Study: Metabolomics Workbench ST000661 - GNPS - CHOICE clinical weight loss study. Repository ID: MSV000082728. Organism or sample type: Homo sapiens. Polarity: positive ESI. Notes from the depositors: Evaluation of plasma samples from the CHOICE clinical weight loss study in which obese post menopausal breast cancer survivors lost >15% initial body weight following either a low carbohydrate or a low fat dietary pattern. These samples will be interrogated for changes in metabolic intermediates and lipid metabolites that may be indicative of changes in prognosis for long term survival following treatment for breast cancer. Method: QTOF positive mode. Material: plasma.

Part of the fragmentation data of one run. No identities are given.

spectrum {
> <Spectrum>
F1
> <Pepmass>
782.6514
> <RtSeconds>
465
Mz:125.0008 height:23, Mz:184.0735 height:637,
Mz:236.2374 height:36, Mz:264.2677 height:143,
Mz:361.2720 height:24, Mz:362.2770 height:33,
Mz:363.2806 height:33, Mz:590.5887 height:33,
Mz:599.5074 height:49, Mz:602.5879 height:224,
Mz:602.6135 height:41, Mz:604.6017 height:71,
Mz:620.5963 height:43, Mz:641.5850 height:268,
Mz:723.4902 height:56, Mz:764.6503 height:41,
Mz:780.0888 height:25, Mz:782.6441 height:999
}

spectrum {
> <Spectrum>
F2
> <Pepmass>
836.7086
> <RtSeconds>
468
Mz:652.5978 height:81, Mz:653.6003 height:579,
Mz:776.5887 height:88, Mz:777.5934 height:999,
Mz:834.0147 height:36
}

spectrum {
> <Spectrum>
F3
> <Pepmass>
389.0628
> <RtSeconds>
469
Mz:116.9690 height:432, Mz:134.9788 height:41,
Mz:152.9909 height:34, Mz:195.0364 height:999,
Mz:371.0547 height:160, Mz:389.0646 height:74
}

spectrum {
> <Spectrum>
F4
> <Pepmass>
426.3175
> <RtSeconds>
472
Mz:86.0971 height:17, Mz:118.9226 height:35,
Mz:162.9472 height:231, Mz:184.0770 height:16,
Mz:222.0175 height:92, Mz:262.2535 height:148,
Mz:417.3159 height:236, Mz:426.3192 height:999
}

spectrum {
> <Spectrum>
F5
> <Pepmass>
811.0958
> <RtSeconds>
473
Mz:184.0727 height:163, Mz:264.2687 height:355,
Mz:612.6073 height:121, Mz:627.5866 height:50,
Mz:630.6158 height:587, Mz:648.6274 height:64,
Mz:751.5874 height:41, Mz:792.6718 height:999
}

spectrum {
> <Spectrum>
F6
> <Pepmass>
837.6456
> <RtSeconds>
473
Mz:184.0735 height:43, Mz:653.6000 height:52,
Mz:654.6093 height:455, Mz:777.5933 height:63,
Mz:778.6005 height:999
}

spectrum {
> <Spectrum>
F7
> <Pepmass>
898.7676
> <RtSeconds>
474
Mz:86.0995 height:32, Mz:693.6202 height:75,
Mz:715.5995 height:261, Mz:839.5909 height:999,
Mz:898.7674 height:694
}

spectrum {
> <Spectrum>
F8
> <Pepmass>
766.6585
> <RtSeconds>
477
Mz:184.0732 height:42, Mz:224.2376 height:11,
Mz:236.2381 height:101, Mz:250.2519 height:6,
Mz:252.2740 height:10, Mz:254.2601 height:14,
Mz:264.2685 height:82, Mz:265.2730 height:6,
Mz:282.2776 height:5, Mz:574.5827 height:24,
Mz:579.5314 height:17, Mz:580.5744 height:9,
Mz:581.5375 height:61, Mz:581.5579 height:11,
Mz:586.5872 height:66, Mz:588.5941 height:13,
Mz:604.6093 height:41, Mz:625.5122 height:11,
Mz:736.5458 height:26, Mz:764.2198 height:10,
Mz:766.6514 height:999
}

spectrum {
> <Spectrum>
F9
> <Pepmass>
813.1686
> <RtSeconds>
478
Mz:184.0733 height:443, Mz:185.0775 height:31,
Mz:600.6161 height:98, Mz:601.5930 height:15,
Mz:618.6160 height:67, Mz:618.6401 height:15,
Mz:619.0183 height:60, Mz:619.5466 height:30,
Mz:619.6063 height:15, Mz:764.5708 height:33,
Mz:774.6222 height:33, Mz:783.6377 height:126,
Mz:794.6794 height:59, Mz:802.6904 height:68,
Mz:813.1669 height:999
}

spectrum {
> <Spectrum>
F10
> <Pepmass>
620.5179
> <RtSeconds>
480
Mz:236.2368 height:194, Mz:254.2462 height:51,
Mz:264.2701 height:55, Mz:584.5728 height:81,
Mz:602.5836 height:688, Mz:620.5168 height:999
}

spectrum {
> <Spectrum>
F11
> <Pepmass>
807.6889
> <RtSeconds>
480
Mz:184.0741 height:142, Mz:185.0774 height:20,
Mz:360.2587 height:10, Mz:387.2912 height:6,
Mz:388.2879 height:10, Mz:594.6296 height:12,
Mz:600.6011 height:11, Mz:624.4621 height:7,
Mz:624.5655 height:10, Mz:624.6249 height:74,
Mz:666.5916 height:10, Mz:748.4854 height:7,
Mz:748.5461 height:9, Mz:748.5687 height:9,
Mz:748.6152 height:206, Mz:807.6882 height:999
}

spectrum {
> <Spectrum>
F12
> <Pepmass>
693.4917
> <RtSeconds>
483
Mz:321.2104 height:259, Mz:377.2315 height:122,
Mz:633.4683 height:999, Mz:693.4833 height:385
}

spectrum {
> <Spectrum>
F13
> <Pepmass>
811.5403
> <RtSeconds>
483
Mz:184.0737 height:999, Mz:185.0745 height:156,
Mz:217.0179 height:414, Mz:262.2552 height:157,
Mz:263.2523 height:84, Mz:613.5876 height:113,
Mz:617.1708 height:78, Mz:617.5060 height:811,
Mz:617.5630 height:156, Mz:628.6043 height:57,
Mz:630.6204 height:93, Mz:631.6226 height:269,
Mz:649.6348 height:117, Mz:752.5208 height:199,
Mz:752.5628 height:94, Mz:752.5849 height:47,
Mz:792.6611 height:209, Mz:793.6826 height:647,
Mz:809.0641 height:49, Mz:809.0922 height:49,
Mz:811.5320 height:206, Mz:811.5443 height:79
}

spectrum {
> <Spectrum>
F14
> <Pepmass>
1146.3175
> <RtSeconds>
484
Mz:223.0619 height:13, Mz:267.0023 height:34,
Mz:281.0545 height:32, Mz:297.0800 height:6,
Mz:341.0220 height:37, Mz:355.0698 height:114,
Mz:369.1180 height:17, Mz:371.0987 height:155,
Mz:429.0876 height:85, Mz:429.1161 height:19,
Mz:445.0974 height:8, Mz:445.1213 height:80,
Mz:503.1016 height:40, Mz:503.1226 height:8,
Mz:519.1372 height:41, Mz:577.1266 height:61,
Mz:1111.2908 height:82, Mz:1146.3279 height:999
}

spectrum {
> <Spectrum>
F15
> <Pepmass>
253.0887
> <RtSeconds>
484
Mz:59.0642 height:381, Mz:114.9545 height:38,
Mz:116.9683 height:689, Mz:134.9776 height:44,
Mz:195.0350 height:999, Mz:253.0890 height:75
}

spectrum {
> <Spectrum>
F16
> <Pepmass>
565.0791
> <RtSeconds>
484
Mz:195.0347 height:313, Mz:310.9956 height:58,
Mz:329.0086 height:130, Mz:353.0464 height:47,
Mz:371.0547 height:999, Mz:565.0832 height:38
}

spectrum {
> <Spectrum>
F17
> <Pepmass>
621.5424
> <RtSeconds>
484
Mz:135.1165 height:49, Mz:247.2437 height:36,
Mz:262.2539 height:214, Mz:263.2584 height:115,
Mz:264.2677 height:63, Mz:265.2520 height:73,
Mz:280.2615 height:43, Mz:281.2719 height:39,
Mz:339.2890 height:694, Mz:529.4852 height:83,
Mz:585.5976 height:43, Mz:602.5765 height:31,
Mz:602.5955 height:41, Mz:603.5319 height:999,
Mz:603.5854 height:679, Mz:621.5416 height:947
}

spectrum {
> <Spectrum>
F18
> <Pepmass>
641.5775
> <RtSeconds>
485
Mz:195.0340 height:92, Mz:339.2897 height:150,
Mz:340.2933 height:348, Mz:341.2960 height:305,
Mz:342.2930 height:115, Mz:342.3072 height:81,
Mz:343.3033 height:31, Mz:604.5449 height:52,
Mz:605.5181 height:31, Mz:605.5580 height:42,
Mz:606.5426 height:999, Mz:624.5453 height:53,
Mz:624.5624 height:32, Mz:641.5840 height:381
}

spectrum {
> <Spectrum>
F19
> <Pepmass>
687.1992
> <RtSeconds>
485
Mz:221.0830 height:60, Mz:223.0815 height:60,
Mz:268.9953 height:17, Mz:326.9864 height:73,
Mz:342.0190 height:150, Mz:343.0185 height:131,
Mz:355.0644 height:76, Mz:357.0647 height:57,
Mz:430.0904 height:21, Mz:431.0944 height:21,
Mz:432.0922 height:189, Mz:626.9848 height:101,
Mz:627.0131 height:101, Mz:687.1999 height:999
}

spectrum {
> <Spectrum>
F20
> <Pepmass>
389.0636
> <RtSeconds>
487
Mz:116.9686 height:383, Mz:134.9790 height:50,
Mz:195.0358 height:999, Mz:371.0539 height:159,
Mz:389.0638 height:44
}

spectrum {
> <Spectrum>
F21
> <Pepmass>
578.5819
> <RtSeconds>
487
Mz:55.0620 height:15, Mz:116.9723 height:24,
Mz:121.1018 height:11, Mz:266.2822 height:286,
Mz:284.2938 height:42, Mz:312.3273 height:90,
Mz:312.3477 height:15, Mz:314.2758 height:15,
Mz:531.3971 height:12, Mz:560.3409 height:12,
Mz:560.5731 height:335, Mz:561.5653 height:18,
Mz:578.5862 height:999
}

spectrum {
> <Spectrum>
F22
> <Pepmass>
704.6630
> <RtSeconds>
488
Mz:59.0646 height:149, Mz:184.0746 height:45,
Mz:185.0775 height:9, Mz:264.2769 height:12,
Mz:628.5960 height:28, Mz:628.6177 height:9,
Mz:644.5621 height:11, Mz:646.5933 height:25,
Mz:668.5710 height:11, Mz:668.6035 height:11,
Mz:702.4630 height:11, Mz:704.6625 height:999
}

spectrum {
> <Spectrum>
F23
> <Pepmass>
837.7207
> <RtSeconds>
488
Mz:654.6143 height:522, Mz:778.6070 height:999,
Mz:835.0238 height:40
}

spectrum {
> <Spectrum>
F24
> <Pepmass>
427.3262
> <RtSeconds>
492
Mz:162.9451 height:108, Mz:222.0206 height:94,
Mz:295.2318 height:72, Mz:383.1966 height:82,
Mz:418.3262 height:422, Mz:427.3268 height:999
}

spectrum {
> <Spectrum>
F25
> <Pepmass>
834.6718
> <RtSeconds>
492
Mz:86.1010 height:7, Mz:125.0016 height:13,
Mz:184.0734 height:136, Mz:264.2698 height:11,
Mz:385.2698 height:8, Mz:386.2684 height:11,
Mz:392.3894 height:11, Mz:518.8575 height:11,
Mz:614.6256 height:61, Mz:632.6323 height:65,
Mz:775.5458 height:8, Mz:794.5740 height:13,
Mz:797.6858 height:6, Mz:805.1362 height:62,
Mz:815.6991 height:45, Mz:831.9794 height:8,
Mz:832.0236 height:9, Mz:834.6726 height:999
}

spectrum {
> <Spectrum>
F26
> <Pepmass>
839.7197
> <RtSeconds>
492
Mz:654.6117 height:32, Mz:655.6153 height:138,
Mz:656.6199 height:444, Mz:779.6121 height:140,
Mz:780.6137 height:999
}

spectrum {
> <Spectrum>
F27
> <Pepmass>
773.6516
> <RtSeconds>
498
Mz:184.0731 height:136, Mz:264.2657 height:54,
Mz:308.2916 height:31, Mz:392.3893 height:77,
Mz:614.6224 height:288, Mz:632.6315 height:936,
Mz:712.5931 height:69, Mz:755.6360 height:95,
Mz:773.6490 height:999
}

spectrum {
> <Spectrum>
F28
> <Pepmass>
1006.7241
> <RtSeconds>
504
Mz:116.9697 height:27, Mz:184.0794 height:14,
Mz:195.0355 height:265, Mz:264.2625 height:20,
Mz:282.2870 height:18, Mz:627.5355 height:39,
Mz:632.6301 height:64, Mz:650.6407 height:16,
Mz:668.6307 height:96, Mz:671.6205 height:11,
Mz:792.6093 height:36, Mz:792.6472 height:29,
Mz:794.6899 height:161, Mz:812.6239 height:70,
Mz:812.6861 height:81, Mz:812.7208 height:24,
Mz:851.6748 height:51, Mz:851.7262 height:12,
Mz:946.5669 height:10, Mz:947.7151 height:13,
Mz:989.7645 height:29, Mz:1006.7209 height:999
}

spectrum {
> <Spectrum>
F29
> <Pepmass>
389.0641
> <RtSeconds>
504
Mz:116.9688 height:418, Mz:134.9785 height:48,
Mz:152.9884 height:33, Mz:195.0358 height:999,
Mz:371.0535 height:163, Mz:389.0660 height:56
}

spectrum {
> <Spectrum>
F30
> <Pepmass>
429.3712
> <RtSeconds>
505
Mz:116.9680 height:93, Mz:157.0021 height:25,
Mz:163.1133 height:78, Mz:165.0910 height:448,
Mz:177.0887 height:81, Mz:193.0148 height:56,
Mz:195.0356 height:220, Mz:205.1216 height:51,
Mz:219.1401 height:30, Mz:235.0669 height:206,
Mz:237.0894 height:47, Mz:345.2845 height:38,
Mz:371.0549 height:303, Mz:383.3686 height:20,
Mz:429.3696 height:999
}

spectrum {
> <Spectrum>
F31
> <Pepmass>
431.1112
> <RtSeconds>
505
Mz:116.9688 height:210, Mz:134.9797 height:35,
Mz:195.0359 height:755, Mz:237.0829 height:999
}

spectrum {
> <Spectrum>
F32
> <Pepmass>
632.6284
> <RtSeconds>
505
Mz:252.2895 height:7, Mz:264.2668 height:180,
Mz:265.2703 height:134, Mz:266.2731 height:75,
Mz:266.3018 height:10, Mz:282.2808 height:21,
Mz:283.2834 height:21, Mz:284.2869 height:41,
Mz:614.6141 height:39, Mz:614.6401 height:21,
Mz:632.6218 height:999
}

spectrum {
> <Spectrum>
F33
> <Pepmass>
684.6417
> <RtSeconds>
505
Mz:648.6239 height:28, Mz:666.6341 height:309,
Mz:666.6561 height:196, Mz:684.6395 height:999
}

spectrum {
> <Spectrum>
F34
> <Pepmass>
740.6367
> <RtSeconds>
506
Mz:59.0667 height:41, Mz:60.0887 height:13,
Mz:282.2674 height:23, Mz:282.2812 height:117,
Mz:282.2953 height:23, Mz:361.2713 height:66,
Mz:439.3501 height:44, Mz:467.3698 height:227,
Mz:467.3932 height:18, Mz:481.4268 height:27,
Mz:551.4914 height:42, Mz:551.5234 height:39,
Mz:681.3745 height:11, Mz:740.6364 height:999
}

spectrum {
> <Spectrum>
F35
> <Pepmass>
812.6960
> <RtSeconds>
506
Mz:124.9988 height:35, Mz:184.0736 height:697,
Mz:185.0785 height:54, Mz:264.2675 height:239,
Mz:363.2875 height:36, Mz:511.3980 height:119,
Mz:607.5562 height:41, Mz:614.6245 height:150,
Mz:616.6437 height:46, Mz:627.5305 height:35,
Mz:632.6321 height:567, Mz:650.6543 height:90,
Mz:671.6305 height:241, Mz:752.5911 height:89,
Mz:753.5522 height:60, Mz:777.6916 height:33,
Mz:794.6842 height:999, Mz:810.1108 height:49
}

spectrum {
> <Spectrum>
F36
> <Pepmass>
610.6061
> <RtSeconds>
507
Mz:252.2640 height:133, Mz:256.2606 height:89,
Mz:264.2694 height:999, Mz:354.3692 height:105,
Mz:592.5945 height:336, Mz:592.6179 height:91,
Mz:593.5391 height:45
}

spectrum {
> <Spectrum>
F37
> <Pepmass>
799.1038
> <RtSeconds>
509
Mz:217.0181 height:564, Mz:411.0455 height:999,
Mz:587.0477 height:160, Mz:587.0812 height:45,
Mz:605.0750 height:388, Mz:781.0624 height:46,
Mz:799.1079 height:69
}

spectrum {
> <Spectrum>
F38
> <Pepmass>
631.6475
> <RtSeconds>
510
Mz:252.2685 height:94, Mz:253.2713 height:46,
Mz:262.2529 height:51, Mz:263.2559 height:32,
Mz:264.2680 height:999, Mz:265.2717 height:861,
Mz:282.2781 height:176, Mz:283.2823 height:126,
Mz:601.6124 height:84, Mz:613.6098 height:438,
Mz:629.6208 height:63
}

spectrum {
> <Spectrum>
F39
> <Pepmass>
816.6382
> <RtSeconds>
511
Mz:116.9706 height:44, Mz:184.0733 height:542,
Mz:185.0755 height:77, Mz:195.0359 height:999,
Mz:604.6030 height:75, Mz:758.5640 height:34
}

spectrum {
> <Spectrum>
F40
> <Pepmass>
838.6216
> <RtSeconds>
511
Mz:217.0179 height:101, Mz:644.5925 height:999,
Mz:655.6177 height:38, Mz:779.6057 height:102,
Mz:838.6249 height:720
}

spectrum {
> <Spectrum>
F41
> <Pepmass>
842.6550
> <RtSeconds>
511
Mz:116.9671 height:118, Mz:134.9810 height:31,
Mz:184.0746 height:244, Mz:195.0360 height:999,
Mz:630.6142 height:112, Mz:644.5905 height:100,
Mz:721.4721 height:42, Mz:820.6958 height:30,
Mz:842.6580 height:883
}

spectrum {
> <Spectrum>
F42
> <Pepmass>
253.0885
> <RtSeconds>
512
Mz:59.0642 height:393, Mz:116.9685 height:779,
Mz:134.9780 height:57, Mz:195.0359 height:999,
Mz:253.0892 height:80
}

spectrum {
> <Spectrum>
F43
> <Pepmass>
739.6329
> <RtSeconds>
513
Mz:59.0630 height:88, Mz:59.0733 height:28,
Mz:59.0842 height:13, Mz:369.3551 height:20,
Mz:370.3589 height:16, Mz:370.3752 height:7,
Mz:556.5135 height:16, Mz:670.6063 height:21,
Mz:739.6277 height:999
}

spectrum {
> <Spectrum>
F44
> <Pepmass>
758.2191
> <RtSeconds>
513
Mz:147.0652 height:20, Mz:207.0320 height:15,
Mz:221.0853 height:37, Mz:267.0006 height:8,
Mz:281.0508 height:154, Mz:295.1010 height:8,
Mz:299.0599 height:7, Mz:326.9652 height:16,
Mz:341.0175 height:74, Mz:355.0686 height:53,
Mz:369.1211 height:7, Mz:400.9854 height:5,
Mz:415.0354 height:49, Mz:429.0884 height:90,
Mz:503.1065 height:127, Mz:563.0726 height:8,
Mz:741.1886 height:7, Mz:755.8296 height:8,
Mz:758.2193 height:999
}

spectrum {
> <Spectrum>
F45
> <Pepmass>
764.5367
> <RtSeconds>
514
Mz:282.2802 height:217, Mz:385.2770 height:169,
Mz:579.5313 height:999, Mz:764.5391 height:770
}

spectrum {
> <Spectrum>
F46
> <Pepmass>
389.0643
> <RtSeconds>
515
Mz:116.9688 height:352, Mz:134.9790 height:50,
Mz:195.0362 height:999, Mz:371.0541 height:171,
Mz:389.0657 height:53
}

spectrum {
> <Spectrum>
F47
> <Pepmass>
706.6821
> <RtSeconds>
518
Mz:59.0636 height:133, Mz:161.1330 height:9,
Mz:184.0751 height:27, Mz:333.2777 height:34,
Mz:339.2879 height:27, Mz:339.3000 height:7,
Mz:385.3460 height:70, Mz:407.3279 height:14,
Mz:453.2194 height:11, Mz:468.4337 height:8,
Mz:580.3818 height:13, Mz:629.5347 height:13,
Mz:630.6199 height:53, Mz:630.6537 height:15,
Mz:648.6215 height:33, Mz:671.5583 height:53,
Mz:671.5759 height:24, Mz:689.5765 height:146,
Mz:706.6783 height:999
}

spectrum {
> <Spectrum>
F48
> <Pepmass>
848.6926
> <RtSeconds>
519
Mz:184.0721 height:72, Mz:217.0152 height:18,
Mz:471.0580 height:11, Mz:575.5206 height:9,
Mz:609.2699 height:9, Mz:654.6201 height:149,
Mz:687.4366 height:7, Mz:688.4537 height:16,
Mz:723.3526 height:22, Mz:788.4699 height:10,
Mz:788.5750 height:25, Mz:788.5986 height:11,
Mz:788.6314 height:8, Mz:813.4683 height:24,
Mz:818.6343 height:10, Mz:846.0383 height:11,
Mz:848.6882 height:999
}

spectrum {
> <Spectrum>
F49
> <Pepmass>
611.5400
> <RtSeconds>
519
Mz:107.0859 height:20, Mz:131.0916 height:88,
Mz:133.1003 height:89, Mz:307.3026 height:101,
Mz:611.5385 height:999
}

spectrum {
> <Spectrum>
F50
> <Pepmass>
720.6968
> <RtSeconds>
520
Mz:59.0637 height:108, Mz:59.0755 height:31,
Mz:184.0899 height:36, Mz:253.2494 height:86,
Mz:369.3565 height:52, Mz:579.5303 height:999,
Mz:579.5562 height:178, Mz:720.6909 height:688
}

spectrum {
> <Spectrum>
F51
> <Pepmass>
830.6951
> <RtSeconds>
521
Mz:116.9681 height:35, Mz:184.0733 height:137,
Mz:195.0358 height:563, Mz:618.6127 height:32,
Mz:830.6832 height:999
}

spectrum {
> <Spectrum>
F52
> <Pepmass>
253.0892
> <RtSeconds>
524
Mz:59.0643 height:390, Mz:88.9385 height:33,
Mz:114.9523 height:38, Mz:116.9689 height:834,
Mz:134.9791 height:73, Mz:152.9886 height:42,
Mz:195.0361 height:999, Mz:253.0886 height:104
}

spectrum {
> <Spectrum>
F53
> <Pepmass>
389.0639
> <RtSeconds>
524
Mz:116.9688 height:384, Mz:134.9784 height:56,
Mz:195.0358 height:999, Mz:371.0536 height:151,
Mz:389.0636 height:56
}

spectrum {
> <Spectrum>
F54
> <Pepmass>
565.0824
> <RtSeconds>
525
Mz:116.9695 height:38, Mz:195.0354 height:273,
Mz:268.9505 height:33, Mz:310.9958 height:61,
Mz:329.0067 height:166, Mz:353.0410 height:33,
Mz:371.0540 height:999, Mz:565.0819 height:79
}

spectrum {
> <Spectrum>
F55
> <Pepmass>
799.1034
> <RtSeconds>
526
Mz:217.0177 height:588, Mz:393.0338 height:37,
Mz:411.0455 height:999, Mz:587.0569 height:276,
Mz:605.0697 height:353, Mz:781.0745 height:42,
Mz:781.0903 height:30, Mz:799.0916 height:141
}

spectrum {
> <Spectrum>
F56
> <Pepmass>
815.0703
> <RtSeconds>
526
Mz:184.0725 height:33, Mz:324.9115 height:50,
Mz:427.0103 height:399, Mz:445.0201 height:40,
Mz:603.0276 height:999, Mz:621.0394 height:627,
Mz:797.0593 height:488, Mz:815.0630 height:282
}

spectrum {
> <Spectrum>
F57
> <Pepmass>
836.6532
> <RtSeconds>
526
Mz:184.0725 height:39, Mz:203.1812 height:16,
Mz:217.0161 height:33, Mz:217.0341 height:8,
Mz:361.2757 height:147, Mz:476.3831 height:118,
Mz:637.5865 height:28, Mz:642.6149 height:185,
Mz:642.6528 height:21, Mz:642.6748 height:28,
Mz:653.5497 height:14, Mz:653.6074 height:14,
Mz:695.6352 height:99, Mz:695.7100 height:7,
Mz:777.6068 height:85, Mz:793.5989 height:23,
Mz:836.6475 height:999
}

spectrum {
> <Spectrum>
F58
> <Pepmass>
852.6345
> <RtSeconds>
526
Mz:184.0744 height:310, Mz:217.0173 height:126,
Mz:658.6084 height:999, Mz:658.6605 height:38,
Mz:669.6226 height:153, Mz:849.9255 height:86,
Mz:849.9728 height:43
}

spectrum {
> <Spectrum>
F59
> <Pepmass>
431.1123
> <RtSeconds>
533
Mz:116.9689 height:232, Mz:134.9782 height:48,
Mz:195.0353 height:783, Mz:237.0827 height:999,
Mz:431.1111 height:90
}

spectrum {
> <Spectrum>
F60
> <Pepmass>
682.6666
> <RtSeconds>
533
Mz:163.1461 height:20, Mz:237.0773 height:23,
Mz:252.2657 height:26, Mz:264.2710 height:298,
Mz:265.2520 height:17, Mz:282.2779 height:45,
Mz:300.2834 height:86, Mz:367.3317 height:60,
Mz:383.3183 height:92, Mz:385.3468 height:324,
Mz:409.3255 height:145, Mz:577.5187 height:25,
Mz:592.3875 height:25, Mz:646.6501 height:72,
Mz:647.6028 height:40, Mz:664.6531 height:450,
Mz:664.7117 height:20, Mz:682.6666 height:999
}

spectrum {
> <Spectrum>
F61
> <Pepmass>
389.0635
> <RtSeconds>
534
Mz:116.9690 height:375, Mz:134.9792 height:47,
Mz:195.0361 height:999, Mz:371.0540 height:168,
Mz:389.0638 height:50
}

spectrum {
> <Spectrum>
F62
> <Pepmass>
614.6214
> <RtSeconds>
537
Mz:236.2355 height:54, Mz:250.2570 height:55,
Mz:264.2686 height:539, Mz:264.2868 height:71,
Mz:266.9996 height:64, Mz:281.0161 height:66,
Mz:563.3410 height:62, Mz:579.3666 height:21,
Mz:579.4004 height:63, Mz:579.5347 height:105,
Mz:614.6194 height:999
}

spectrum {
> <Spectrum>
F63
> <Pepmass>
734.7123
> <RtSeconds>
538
Mz:59.0633 height:169, Mz:184.0743 height:666,
Mz:263.2332 height:36, Mz:339.2912 height:121,
Mz:361.3098 height:42, Mz:435.3380 height:412,
Mz:437.3608 height:426, Mz:437.3814 height:46,
Mz:463.3777 height:213, Mz:517.4338 height:50,
Mz:573.4833 height:79, Mz:734.7119 height:999
}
